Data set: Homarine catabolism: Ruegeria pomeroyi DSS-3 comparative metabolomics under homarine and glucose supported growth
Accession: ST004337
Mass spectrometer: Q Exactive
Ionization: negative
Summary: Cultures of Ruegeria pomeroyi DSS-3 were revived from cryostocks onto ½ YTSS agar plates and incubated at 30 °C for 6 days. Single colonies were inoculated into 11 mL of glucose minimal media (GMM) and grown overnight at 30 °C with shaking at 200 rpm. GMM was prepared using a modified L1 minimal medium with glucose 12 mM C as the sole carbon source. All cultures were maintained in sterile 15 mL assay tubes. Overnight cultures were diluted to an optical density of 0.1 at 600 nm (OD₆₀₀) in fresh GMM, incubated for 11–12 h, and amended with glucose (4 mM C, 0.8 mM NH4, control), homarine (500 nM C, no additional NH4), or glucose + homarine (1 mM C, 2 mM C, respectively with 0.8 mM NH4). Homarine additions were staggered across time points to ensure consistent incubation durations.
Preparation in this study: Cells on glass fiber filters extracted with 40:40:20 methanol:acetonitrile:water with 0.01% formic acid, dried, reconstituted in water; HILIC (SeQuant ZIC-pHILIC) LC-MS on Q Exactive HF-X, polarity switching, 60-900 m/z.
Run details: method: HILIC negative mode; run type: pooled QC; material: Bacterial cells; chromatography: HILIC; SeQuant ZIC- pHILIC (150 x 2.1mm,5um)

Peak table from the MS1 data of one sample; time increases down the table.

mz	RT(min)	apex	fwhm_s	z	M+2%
199.804	9.89	1.5e5	11	-	-
61.017	9.89	8.5e4	2	-	-
171.831	9.90	1.3e5	17	-	-
195.810	9.90	2.4e5	11	-	-
78.966	9.90	5.9e4	7	-	-
211.931	9.90	1.2e5	37	-	-
169.833	9.91	2.7e5	16	-	-
164.835	9.91	1.4e5	16	-	-
170.832	9.92	1.0e5	9	-	-
172.829	9.92	6.3e4	8	-	-
123.055	9.92	7.9e4	3	-	-
124.050	9.92	7.3e4	10	-	-
107.024	9.92	7.1e4	4	-	-
100.945	9.93	7.1e4	20	-	-
257.819	9.93	8.3e4	2	-	-
255.822	9.94	8.8e4	2	-	-
168.835	9.94	6.7e4	7	-	-
288.909	9.94	3.3e5	5	-	-
287.911	9.94	1.0e5	5	-	-
98.023	9.94	7.6e4	19	-	-
366.886	9.94	7.1e4	4	1	-
61.016	9.94	6.3e4	1	-	-
364.889	9.96	1.5e5	4	-	-
98.948	9.97	1.9e5	14	-	-
214.080	9.97	9.0e4	15	-	-
91.021	9.97	7.6e4	13	-	-
80.964	9.98	1.3e5	10	-	-
61.017	9.98	9.0e4	1	-	-
123.901	9.99	1.1e5	8	-	-
109.039	10.01	3.8e5	20	-	-
92.024	10.01	1.5e5	2	-	-
148.051	10.01	1.2e5	5	-	-
68.013	10.01	1.2e5	4	-	-
136.050	10.01	1.1e5	7	-	-
110.035	10.01	9.5e4	5	-	-
61.017	10.01	9.2e4	2	-	-
131.035	10.01	8.7e4	2	-	-
65.997	10.01	8.4e4	2	-	-
107.043	10.01	8.4e4	7	-	-
66.008	10.01	6.7e4	1	-	-
122.035	10.01	6.3e4	2	-	-
98.966	10.02	2.0e5	18	-	-
107.035	10.02	3.5e5	2	1	-
115.002	10.05	1.5e5	24	-	-
61.017	10.06	1.8e5	2	-	-
61.017	10.07	1.8e5	2	-	-
129.018	10.09	1.8e5	19	-	-
122.035	10.10	6.2e4	1	-	-
61.017	10.12	1.3e5	2	-	-
102.055	10.12	7.5e4	16	-	-
75.007	10.15	4.0e5	6	-	-
61.017	10.15	1.3e5	1	-	-
61.115	10.15	7.1e4	4	-	-
214.080	10.15	8.8e4	21	-	-
95.024	10.16	6.9e4	22	-	-
123.901	10.17	1.1e5	8	-	-
132.867	10.18	2.5e5	2	-	-
61.017	10.18	1.0e5	1	-	-
61.017	10.19	1.4e5	1	-	-
61.001	10.19	1.0e5	4	-	-
207.051	10.20	7.9e4	11	-	-
157.036	10.20	6.0e4	9	-	-
107.043	10.21	7.6e4	11	-	-
91.029	10.21	2.3e5	20	-	-
95.975	10.21	1.4e5	41	-	-
122.035	10.21	6.6e4	3	-	-
100.945	10.22	7.3e4	42	-	-
301.997	10.22	6.0e4	12	-	-
132.867	10.24	2.6e5	4	-	-
235.953	10.25	9.1e4	56	-	-
115.002	10.26	2.6e5	13	-	-
75.007	10.26	3.8e5	8	-	-
98.023	10.26	8.7e4	30	-	-
61.017	10.27	1.0e5	2	-	-
98.948	10.29	2.0e5	30	-	-
71.013	10.29	7.0e4	13	-	-
132.056	10.31	3.8e5	10	-	-
132.867	10.31	3.2e5	8	-	-
91.029	10.31	2.9e5	8	-	-
115.002	10.31	2.9e5	4	-	-
145.051	10.31	2.6e5	4	-	-
65.013	10.31	1.6e5	8	-	-
121.051	10.31	1.6e5	3	-	-
136.050	10.31	1.6e5	3	-	-
120.055	10.31	1.5e5	10	-	-
133.051	10.31	1.3e5	3	-	-
122.035	10.31	1.3e5	1	-	-
134.035	10.31	1.3e5	7	-	-
163.062	10.31	1.2e5	7	-	-
131.035	10.31	1.2e5	3	-	-
150.066	10.31	1.2e5	1	-	-
171.067	10.31	1.1e5	3	-	-
118.040	10.31	1.1e5	4	-	-
130.040	10.31	1.0e5	7	-	-
157.051	10.31	1.0e5	5	-	-
66.008	10.31	9.0e4	1	-	-
159.067	10.31	8.8e4	3	-	-
186.078	10.31	8.6e4	1	-	-
147.067	10.31	8.5e4	1	-	-
138.066	10.31	7.6e4	5	-	-
162.066	10.31	6.9e4	1	-	-
118.050	10.33	1.6e5	12	-	-
123.901	10.33	1.2e5	10	-	-
61.017	10.34	1.4e5	1	-	-
116.927	10.34	8.1e4	6	-	-
75.007	10.36	3.7e5	5	-	-
61.017	10.36	1.0e5	2	-	-
115.002	10.37	3.1e5	7	1	-
96.968	10.37	2.6e5	10	-	-
61.017	10.39	1.2e5	1	-	-
189.087	10.39	8.2e4	9	-	-
312.899	10.39	7.0e4	26	-	-
61.017	10.40	9.2e4	2	-	-
233.924	10.41	1.4e5	46	-	-
313.931	10.42	6.9e4	44	-	-
370.868	10.43	9.1e4	46	-	-
61.017	10.43	1.4e5	1	-	-
123.901	10.43	9.4e4	2	-	-
155.946	10.45	1.6e5	54	-	-
123.901	10.46	9.7e4	3	-	-
293.891	10.48	6.3e4	44	-	-
131.035	10.49	7.7e4	4	-	-
133.051	10.49	7.0e4	7	-	-
292.891	10.50	2.8e5	54	-	-
66.008	10.50	6.3e4	3	-	-
122.035	10.50	6.8e4	5	-	-
157.051	10.50	6.8e4	4	-	-
75.007	10.51	3.8e5	12	-	-
123.901	10.51	7.3e4	4	-	-
61.016	10.51	1.1e5	1	-	-
311.901	10.51	1.0e5	49	-	-
128.034	10.52	7.0e4	2	-	-
61.017	10.53	1.0e5	2	-	-
194.939	10.53	2.2e5	57	-	-
98.023	10.53	7.9e4	8	-	-
100.984	10.54	1.1e5	70	-	-
156.943	10.54	1.2e5	53	-	-
234.921	10.54	9.4e4	44	-	-
128.034	10.55	7.5e4	2	-	-
174.954	10.57	3.2e5	56	-	-
214.080	10.57	9.1e4	26	-	-
121.028	10.57	9.8e4	46	-	-
96.968	10.58	2.2e5	13	-	-
237.061	10.58	8.6e4	12	-	-
332.884	10.58	6.7e4	21	-	-
234.932	10.59	6.8e4	27	-	-
123.901	10.60	6.2e4	5	-	-
75.007	10.63	3.6e5	2	-	-
131.035	10.65	9.5e4	5	-	-
61.016	10.65	1.4e5	2	-	-
122.035	10.66	7.2e4	4	-	-
138.066	10.66	6.4e4	4	-	-
132.056	10.66	3.1e5	6	1	-
65.013	10.66	1.8e5	2	-	-
136.050	10.66	1.3e5	3	-	-
163.062	10.66	1.2e5	4	-	-
66.008	10.66	7.5e4	1	-	-
108.019	10.66	7.0e4	2	-	-
162.066	10.66	6.0e4	5	-	-
195.050	10.67	8.5e4	8	-	-
191.055	10.69	1.6e5	8	-	-
98.023	10.69	8.8e4	5	-	-
61.017	10.71	1.6e5	1	-	-
107.036	10.71	1.3e5	1	-	-
61.002	10.72	6.2e4	2	-	-
61.017	10.72	1.5e5	2	-	-
98.060	10.72	1.6e5	10	-	-
173.045	10.74	9.3e4	9	-	-
61.017	10.76	2.3e5	1	-	-
288.120	10.76	1.5e5	10	-	-
61.017	10.78	3.3e5	2	-	-
121.028	10.78	2.5e5	3	-	-
107.043	10.78	6.9e4	4	-	-
61.017	10.80	2.2e5	4	-	-
96.968	10.85	3.7e5	22	-	-
136.890	10.85	2.7e5	1	-	-
121.051	10.85	1.8e5	2	-	-
210.931	10.85	1.7e5	1	-	-
131.035	10.85	1.5e5	3	-	-
148.050	10.85	1.4e5	5	-	-
133.051	10.85	1.2e5	3	-	-
171.067	10.85	1.2e5	5	-	-
66.008	10.85	1.1e5	1	-	-
122.035	10.85	1.0e5	5	-	-
95.024	10.85	9.7e4	4	-	-
159.067	10.85	9.6e4	5	-	-
215.032	10.85	8.3e4	1	-	-
147.066	10.85	8.0e4	2	-	-
135.894	10.85	7.9e4	1	-	-
122.032	10.85	7.8e4	7	-	-
101.059	10.88	9.9e4	98	-	-
61.017	10.90	1.4e5	3	-	-
89.023	10.90	6.6e4	21	-	-
61.017	10.92	2.3e5	2	-	-
130.040	10.94	1.1e5	4	-	-
157.051	10.94	9.4e4	1	-	-
90.008	10.94	8.3e4	1	-	-
118.932	10.94	7.2e4	34	-	-
61.001	10.95	1.6e5	8	-	-
61.115	10.95	9.4e4	5	-	-
